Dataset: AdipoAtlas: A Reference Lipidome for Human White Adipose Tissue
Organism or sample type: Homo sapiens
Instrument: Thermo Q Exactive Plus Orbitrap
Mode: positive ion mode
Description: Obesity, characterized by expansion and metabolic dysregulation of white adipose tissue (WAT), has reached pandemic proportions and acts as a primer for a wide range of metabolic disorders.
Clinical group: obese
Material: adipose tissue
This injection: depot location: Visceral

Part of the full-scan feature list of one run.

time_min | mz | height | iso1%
5.74 | 157.975 | 1.5e7 | -
5.75 | 438.298 | 5.9e6 | 21
5.76 | 214.090 | 7.4e7 | -
5.76 | 158.027 | 4.1e6 | -
5.89 | 198.186 | 6.5e6 | -
5.90 | 502.293 | 4.6e6 | 27
5.94 | 265.204 | 1.6e7 | 33
5.94 | 529.401 | 3.7e6 | 34
5.96 | 157.975 | 1.4e7 | -
5.97 | 482.325 | 3.3e6 | 23
5.98 | 487.353 | 5.1e6 | 23
5.98 | 165.076 | 2.7e6 | 7
5.99 | 200.997 | 9.6e6 | -
5.99 | 343.296 | 5.3e6 | 20
6.00 | 187.058 | 3.6e6 | 7
6.02 | 244.199 | 1.3e7 | 30
6.02 | 158.027 | 4.0e6 | -
6.02 | 487.390 | 3.9e6 | 33
6.06 | 199.039 | 5.1e6 | -
6.09 | 181.029 | 9.1e6 | -
6.11 | 214.090 | 6.7e7 | -
6.14 | 180.979 | 6.9e6 | 4
6.14 | 280.954 | 3.5e6 | 7
6.15 | 262.982 | 9.3e6 | 7
6.16 | 344.985 | 8.2e6 | 8
6.16 | 426.988 | 3.7e6 | 13
6.16 | 284.973 | 3.0e6 | -
6.17 | 584.984 | 8.1e6 | -
6.18 | 595.975 | 3.7e6 | -
6.19 | 254.983 | 6.6e6 | -
6.19 | 789.991 | 3.8e6 | -
6.19 | 432.989 | 2.9e6 | -
6.19 | 350.990 | 2.8e6 | -
6.19 | 186.996 | 5.7e8 | -
6.19 | 268.991 | 7.3e6 | -
6.19 | 707.988 | 5.8e6 | -
6.19 | 268.988 | 3.4e6 | -
6.19 | 508.991 | 3.2e6 | 16
6.20 | 189.000 | 6.0e6 | -
6.20 | 636.976 | 2.8e6 | 43
6.21 | 500.992 | 3.7e6 | 17
6.22 | 268.999 | 1.4e9 | 6
6.22 | 597.011 | 2.4e8 | 15
6.22 | 925.023 | 5.8e7 | 22
6.22 | 1089.030 | 2.0e7 | 28
6.22 | 884.022 | 1.5e7 | -
6.22 | 1048.028 | 7.0e6 | 73
6.22 | 966.527 | 5.5e6 | 18
6.22 | 1007.528 | 4.6e6 | -
6.22 | 418.989 | 4.3e6 | -
6.22 | 336.986 | 3.0e6 | -
6.22 | 1130.533 | 2.8e6 | -
6.23 | 433.005 | 5.1e8 | 11
6.23 | 351.002 | 4.8e8 | 9
6.23 | 515.008 | 4.0e8 | 14
6.23 | 679.014 | 1.7e8 | 18
6.23 | 761.017 | 1.2e8 | 19
6.23 | 843.020 | 1.0e8 | 22
6.23 | 802.019 | 1.9e7 | 19
6.23 | 966.025 | 9.7e6 | 23
6.23 | 638.013 | 9.2e6 | 15
6.23 | 802.520 | 8.4e6 | 10
6.23 | 843.522 | 7.9e6 | 19
6.23 | 761.519 | 7.2e6 | 13
6.23 | 1171.033 | 7.2e6 | 49
6.23 | 720.517 | 6.8e6 | 44
6.23 | 625.985 | 6.2e6 | 44
6.23 | 1130.031 | 4.9e6 | 28
6.24 | 1007.026 | 4.0e7 | 25
6.24 | 720.016 | 1.9e7 | 16
6.24 | 236.072 | 1.8e7 | -
6.24 | 884.523 | 7.0e6 | -
6.24 | 925.525 | 6.7e6 | -
6.24 | 679.516 | 5.9e6 | -
6.24 | 543.983 | 5.7e6 | -
6.24 | 638.515 | 3.3e6 | 41
6.24 | 830.993 | 3.2e6 | 54
6.25 | 269.005 | 6.2e6 | -
6.25 | 666.987 | 5.9e6 | 41
6.26 | 187.999 | 2.6e7 | -
6.26 | 253.066 | 4.3e6 | -
6.26 | 885.025 | 3.4e6 | -
6.27 | 214.090 | 1.4e7 | -
6.27 | 814.572 | 8.1e6 | 45
6.28 | 268.992 | 7.5e6 | -
6.28 | 896.576 | 4.2e6 | 49
6.28 | 186.991 | 3.9e6 | -
6.28 | 748.990 | 3.9e6 | -
6.28 | 812.557 | 3.0e6 | 52
6.30 | 585.485 | 3.1e6 | -
6.31 | 187.000 | 3.5e6 | -
6.33 | 856.583 | 4.5e6 | 45
6.33 | 318.075 | 4.2e6 | 18
6.35 | 187.999 | 2.1e7 | -
6.36 | 870.560 | 8.1e6 | 51
6.36 | 952.563 | 3.0e6 | 53
6.38 | 788.557 | 2.6e7 | 49
6.38 | 158.027 | 2.7e6 | -
6.38 | 766.575 | 2.1e7 | 49
6.38 | 262.982 | 6.2e6 | -
